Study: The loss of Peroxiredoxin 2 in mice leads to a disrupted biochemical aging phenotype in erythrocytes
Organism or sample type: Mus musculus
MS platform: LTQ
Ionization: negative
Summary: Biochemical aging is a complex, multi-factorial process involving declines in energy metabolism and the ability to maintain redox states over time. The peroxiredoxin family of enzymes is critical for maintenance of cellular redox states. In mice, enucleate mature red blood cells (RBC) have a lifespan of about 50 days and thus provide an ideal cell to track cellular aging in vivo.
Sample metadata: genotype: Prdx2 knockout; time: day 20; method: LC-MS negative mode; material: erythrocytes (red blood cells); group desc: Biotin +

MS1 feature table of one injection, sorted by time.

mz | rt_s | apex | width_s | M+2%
837.4 | 337 | 8.5e3 | 3 | -
938.9 | 337 | 8.3e3 | 2 | -
665.6 | 337 | 8.3e3 | 5 | -
361.4 | 337 | 8.1e3 | 3 | -
258.8 | 337 | 7.7e3 | 5 | -
387.0 | 337 | 7.7e3 | 4 | -
868.0 | 337 | 7.3e3 | 5 | -
768.4 | 337 | 7.2e3 | 7 | -
139.2 | 337 | 6.6e3 | 5 | -
581.6 | 337 | 6.0e3 | 8 | -
490.5 | 337 | 4.3e3 | 8 | -
413.0 | 338 | 1.0e4 | 5 | -
503.5 | 338 | 1.0e4 | 2 | -
642.3 | 338 | 9.4e3 | 4 | -
763.4 | 338 | 8.9e3 | 4 | -
312.4 | 338 | 7.7e3 | 8 | -
264.4 | 338 | 7.3e3 | 3 | -
504.5 | 338 | 6.9e3 | 3 | -
432.9 | 338 | 6.7e3 | 4 | -
193.1 | 338 | 6.3e3 | 9 | -
674.6 | 338 | 6.3e3 | 3 | -
240.3 | 338 | 5.7e3 | 3 | -
118.2 | 338 | 4.9e3 | 8 | -
617.0 | 338 | 4.7e3 | 3 | -
670.2 | 338 | 4.6e3 | 3 | -
588.6 | 338 | 3.7e3 | 2 | -
415.3 | 338 | 1.2e4 | 5 | -
882.2 | 338 | 1.1e4 | 5 | -
871.7 | 338 | 8.9e3 | 4 | -
663.2 | 338 | 8.8e3 | 4 | -
478.5 | 338 | 8.5e3 | 9 | -
181.2 | 338 | 8.3e3 | 6 | -
197.3 | 338 | 8.0e3 | 8 | -
141.2 | 338 | 7.9e3 | 3 | -
606.6 | 338 | 7.2e3 | 5 | -
667.4 | 338 | 7.0e3 | 3 | -
438.6 | 338 | 6.9e3 | 3 | -
827.5 | 338 | 6.7e3 | 3 | -
677.8 | 338 | 5.3e3 | 6 | -
598.4 | 338 | 3.9e3 | 1 | -
